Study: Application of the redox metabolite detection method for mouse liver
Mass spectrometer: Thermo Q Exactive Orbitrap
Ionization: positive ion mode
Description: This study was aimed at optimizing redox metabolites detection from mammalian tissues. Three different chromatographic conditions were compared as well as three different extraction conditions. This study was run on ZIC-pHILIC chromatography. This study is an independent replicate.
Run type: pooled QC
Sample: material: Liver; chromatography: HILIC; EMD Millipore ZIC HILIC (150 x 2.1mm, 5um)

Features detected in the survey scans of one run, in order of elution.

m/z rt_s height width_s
184.181 705 4.5e4 57
435.300 705 3.8e4 153
408.272 705 3.7e4 44
177.091 705 3.5e4 61
182.190 705 3.4e4 55
183.102 705 3.2e4 28
237.170 705 3.0e4 18
82.014 705 2.9e4 37
158.118 705 2.3e4 11
484.117 707 1.7e5 15
375.053 707 1.3e5 15
673.091 707 9.5e4 18
70.571 707 8.4e4 13
484.277 707 8.4e4 13
370.098 707 8.0e4 15
221.149 707 7.2e4 11
70.569 707 5.7e4 13
691.060 707 5.3e4 15
777.071 707 5.0e4 11
208.191 707 4.3e4 144
437.345 707 4.2e4 46
233.174 707 4.0e4 33
150.027 707 3.9e4 55
449.367 707 3.6e4 26
654.112 707 3.6e4 13
463.147 707 3.5e4 18
333.086 707 3.3e4 13
177.039 707 3.0e4 13
185.117 707 2.8e4 15
391.027 707 2.8e4 9
138.091 707 2.8e4 15
353.071 707 2.6e4 9
220.182 707 2.3e4 31
691.135 707 2.3e4 11
669.079 710 2.2e5 17
308.081 710 1.9e5 13
308.091 710 1.7e5 15
214.091 710 9.6e4 33
263.087 710 8.5e4 13
234.097 710 5.9e4 9
231.043 710 5.5e4 13
771.060 710 5.0e4 15
249.071 710 4.8e4 11
619.165 710 4.8e4 11
144.048 710 4.4e4 26
394.352 710 3.5e4 37
465.377 710 3.2e4 24
252.123 710 3.1e4 9
84.044 710 2.8e4 20
693.056 710 2.5e4 9
711.126 712 2.4e5 15
348.070 712 2.0e5 22
733.109 712 1.8e5 15
749.074 712 1.1e5 15
343.143 712 9.9e4 9
122.071 712 8.4e4 50
326.056 712 7.5e4 15
169.134 712 4.3e4 74
230.096 712 4.2e4 9
208.118 712 4.2e4 11
115.112 712 3.8e4 72
174.992 712 3.1e4 15
280.105 712 3.0e4 26
123.117 712 3.0e4 35
107.070 712 2.9e4 28
277.032 712 2.9e4 11
372.066 712 2.9e4 26
147.113 712 2.4e4 15
332.005 712 2.4e4 9
236.113 712 2.4e4 9
755.090 714 1.7e5 15
556.138 714 1.5e5 15
259.021 714 9.0e4 22
262.888 714 6.0e4 9
312.167 714 3.6e4 79
186.185 714 3.3e4 83
220.178 714 2.7e4 11
154.086 714 2.6e4 15
166.098 714 2.5e4 13
374.063 714 2.4e4 22
142.939 716 1.5e5 17
260.001 716 5.6e4 17
299.013 716 4.3e4 20
218.975 716 4.2e4 15
239.128 716 2.5e4 9
444.031 718 1.2e5 41
164.921 718 8.6e4 24
138.055 718 3.8e4 79
708.487 718 2.5e4 33
505.069 721 2.7e5 9
319.150 721 2.5e5 9
323.144 721 2.4e5 7
180.087 721 2.1e5 15
204.123 721 1.6e5 9
208.118 721 1.6e5 9
234.097 721 1.4e5 7
221.111 721 1.4e5 17
252.108 721 1.3e5 7
132.077 721 1.3e5 9
298.096 721 1.0e5 7
335.144 721 1.0e5 7
266.123 721 9.8e4 7
173.092 721 9.4e4 7
230.096 721 8.8e4 7
326.145 721 6.5e4 7
146.081 721 5.8e4 13
137.046 721 4.3e4 13
145.170 721 4.0e4 72
190.050 721 3.8e4 72
185.077 721 3.5e4 9
206.055 721 3.1e4 22
535.265 721 3.1e4 50
472.340 721 3.0e4 26
186.149 721 2.9e4 22
295.951 721 2.7e4 11
251.047 721 2.6e4 11
317.149 721 2.5e4 26
166.107 721 2.5e4 9
327.116 723 1.9e5 9
309.165 723 6.5e4 35
188.176 723 4.7e4 35
173.103 723 4.0e4 13
240.142 723 3.8e4 66
128.071 723 3.8e4 22
244.191 723 3.1e4 87
172.097 723 3.0e4 20
570.457 723 3.0e4 13
466.013 723 3.0e4 17
512.416 723 2.9e4 13
437.345 723 2.4e4 9
185.092 723 2.3e4 15
422.337 723 2.3e4 9
178.123 723 2.3e4 13
425.287 725 4.7e4 13
376.951 725 4.6e4 24
297.058 725 3.0e4 13
362.211 725 2.9e4 9
185.117 725 2.6e4 13
398.934 727 7.2e4 24
327.078 727 3.6e4 15
484.975 727 3.5e4 22
680.902 727 3.4e4 17
466.936 727 3.1e4 15
588.447 727 2.7e4 22
180.159 727 2.6e4 11
143.107 727 2.5e4 48
127.075 727 2.4e4 15
321.997 727 2.4e4 15
681.896 727 2.4e4 13
234.077 729 2.6e5 48
250.051 729 9.2e4 48
304.023 729 7.3e4 26
477.969 729 5.8e4 15
301.152 729 5.3e4 20
578.883 729 4.8e4 22
338.012 729 4.7e4 20
900.874 729 3.9e4 13
117.102 729 3.2e4 48
120.044 729 2.6e4 13
138.091 729 2.3e4 9
284.991 731 2.1e5 26
345.050 731 1.1e5 26
278.974 731 1.0e5 26
322.034 731 8.3e4 26
685.916 731 5.1e4 22
480.915 731 4.8e4 22
442.959 731 3.8e4 15
327.253 731 3.7e4 31
584.899 731 3.3e4 17
206.152 731 3.1e4 15
382.956 731 3.0e4 11
178.131 731 2.4e4 13
499.951 734 2.5e5 24
142.948 734 1.9e5 109
296.985 734 1.4e5 26
606.085 734 1.3e5 15
679.899 734 1.3e5 22
363.924 734 1.3e5 30
483.973 734 1.2e5 24
259.939 734 1.1e5 26
476.935 734 7.0e4 24
640.045 734 6.3e4 17
220.925 734 5.9e4 79
458.922 734 5.5e4 22
663.922 734 5.3e4 22
101.060 734 3.4e4 44
421.321 734 3.0e4 52
424.363 734 3.0e4 15
485.970 734 2.9e4 15
139.075 734 2.7e4 9
236.113 734 2.6e4 11
169.086 734 2.4e4 20
82.014 734 2.4e4 11
464.081 736 2.5e5 15
375.224 736 9.5e4 13
486.063 736 8.3e4 13
628.067 736 6.6e4 15
261.121 736 4.6e4 39
209.154 736 3.7e4 118
188.116 736 3.2e4 13
322.993 736 3.0e4 15
375.917 736 2.9e4 15
220.182 736 2.9e4 11
650.048 736 2.8e4 11
258.110 738 6.1e4 17
361.028 738 5.6e4 28
202.069 738 5.1e4 31
147.113 738 3.5e4 17
188.129 738 2.4e4 20
139.018 740 1.4e5 30
318.967 740 1.3e5 22
319.150 740 1.3e5 17
323.145 740 6.6e4 15
498.916 740 5.2e4 28
208.118 740 5.2e4 24
203.053 740 4.6e4 31
357.283 740 3.6e4 39
173.092 740 3.4e4 15
298.096 740 3.1e4 13
308.279 740 2.4e4 11
278.269 740 2.3e4 17
302.989 742 6.7e4 33
384.939 742 4.3e4 15
448.290 742 3.8e4 37
611.184 742 3.7e4 33
521.381 742 3.3e4 39
493.349 742 3.1e4 46
468.389 742 3.0e4 17
117.139 742 3.0e4 15
262.907 742 3.0e4 22
116.107 742 2.7e4 28
265.947 742 2.5e4 11
251.047 742 2.5e4 11
472.339 742 2.4e4 17
445.120 742 2.4e4 11
283.957 744 1.2e5 17
301.955 744 3.9e4 11
295.951 744 3.7e4 15
343.912 744 3.4e4 11
232.170 744 3.3e4 61
148.025 744 3.0e4 57
115.075 744 2.3e4 20
710.078 747 4.8e4 15
627.200 747 4.0e4 13
241.154 747 4.0e4 20
557.246 747 4.0e4 31
349.929 747 4.0e4 13
316.188 747 3.7e4 41
112.087 747 3.7e4 20
90.055 747 3.4e4 63
383.905 747 3.3e4 9
252.159 747 3.2e4 11
612.182 749 2.4e4 22
322.295 751 3.6e4 182
123.080 751 2.3e4 17
177.091 753 3.1e4 37
758.220 753 3.0e4 35
169.086 753 2.5e4 20
262.907 753 2.3e4 24
164.930 755 1.4e5 92
709.934 755 5.5e4 26
238.898 755 4.1e4 90
150.027 755 3.6e4 92
125.038 755 3.2e4 22
130.933 755 3.1e4 35
172.097 755 3.0e4 20
82.014 755 3.0e4 18
125.096 755 2.9e4 22
437.345 755 2.6e4 20
332.005 755 2.5e4 13
220.182 755 2.4e4 9
239.932 758 4.4e4 88
226.159 758 3.3e4 68
143.107 758 3.3e4 18
252.159 758 3.2e4 22
178.131 758 3.2e4 18
128.071 758 3.1e4 35
198.113 758 3.1e4 24
203.007 758 3.0e4 33
164.921 758 2.5e4 26
164.128 760 1.5e5 31
217.950 760 6.4e4 92
218.984 760 6.1e4 92
621.441 760 5.0e4 18
306.075 760 5.0e4 15
186.912 760 4.8e4 98
155.118 760 2.7e4 20
570.457 760 2.7e4 37
465.377 760 2.6e4 68
242.914 760 2.5e4 18
173.154 760 2.4e4 13
408.272 762 3.5e4 55
512.415 762 3.3e4 28
394.352 762 3.1e4 31
120.972 762 3.1e4 24
304.300 762 3.0e4 11
117.139 762 3.0e4 13
206.067 762 2.7e4 18
198.906 762 2.6e4 15
280.162 762 2.5e4 22
185.154 762 2.4e4 37
169.122 764 3.4e4 61
101.060 764 3.1e4 37
280.105 764 2.8e4 48
185.117 764 2.8e4 37
166.098 764 2.4e4 31
236.113 764 2.4e4 13
294.227 766 3.8e4 55
174.992 766 3.3e4 94
138.055 766 3.2e4 26
107.070 766 2.9e4 57
211.169 766 2.9e4 24
123.117 766 2.8e4 18
362.211 766 2.6e4 11
238.180 766 2.6e4 33
244.933 766 2.5e4 11
226.936 766 2.4e4 18
217.107 766 2.4e4 31
166.107 769 3.2e4 28
127.075 769 2.9e4 28
226.904 769 2.8e4 22
158.118 769 2.6e4 15
139.075 769 2.5e4 26
664.462 771 3.9e4 125
212.071 771 2.9e4 13
168.138 771 2.6e4 31
189.150 771 2.3e4 9
155.079 773 9.7e4 22
132.102 773 6.8e4 46
132.077 773 5.3e4 35
122.084 773 4.3e4 24
195.059 773 4.0e4 15
182.190 773 3.7e4 59
211.037 773 3.4e4 20
179.064 773 3.3e4 76
74.094 773 2.8e4 15
177.091 773 2.7e4 9
380.337 773 2.4e4 20
117.102 773 2.4e4 20
177.061 775 1.3e5 22
70.065 775 6.9e4 26
217.054 775 6.7e4 20
140.108 775 5.1e4 20
252.063 775 3.8e4 20
317.000 775 3.4e4 15
258.110 775 3.3e4 20
178.131 775 2.5e4 13
253.097 777 4.2e4 15
526.431 782 4.6e4 107
180.044 782 3.2e4 46
357.283 782 3.1e4 55
115.112 782 3.0e4 57
197.008 782 2.9e4 28
122.060 782 2.5e4 18
170.118 782 2.3e4 11
145.170 784 4.0e4 24
214.180 784 3.4e4 114
362.211 784 3.1e4 26
220.133 784 3.0e4 31
141.066 784 2.9e4 9
312.167 784 2.8e4 11
198.113 784 2.8e4 11
226.904 784 2.6e4 44
244.933 784 2.4e4 26
448.290 786 3.7e4 66
72.081 786 3.1e4 81
229.235 786 3.0e4 28
252.123 786 2.7e4 20
226.936 786 2.6e4 9
225.196 786 2.6e4 13
106.086 786 2.3e4 11
139.018 788 1.8e5 20
141.051 788 7.2e4 357
128.071 788 3.3e4 15
102.091 788 3.1e4 31
206.067 788 2.7e4 26
135.081 788 2.6e4 11
123.081 788 2.3e4 11
369.249 790 5.2e4 22
444.332 790 3.9e4 33
424.363 790 3.4e4 85
137.046 790 3.4e4 42
621.440 790 3.3e4 13
198.906 790 2.9e4 48
138.091 790 2.8e4 66
178.123 790 2.6e4 20
614.482 790 2.6e4 20
236.113 790 2.5e4 13
97.991 793 1.8e5 599
415.042 793 4.6e4 104
117.139 793 3.4e4 28
437.345 793 3.2e4 18
265.180 793 3.2e4 79
139.075 793 2.7e4 24
220.182 793 2.7e4 33
101.060 793 2.5e4 44
261.121 793 2.5e4 13
222.113 793 2.3e4 42
74.098 795 5.9e4 11
251.047 795 3.1e4 11
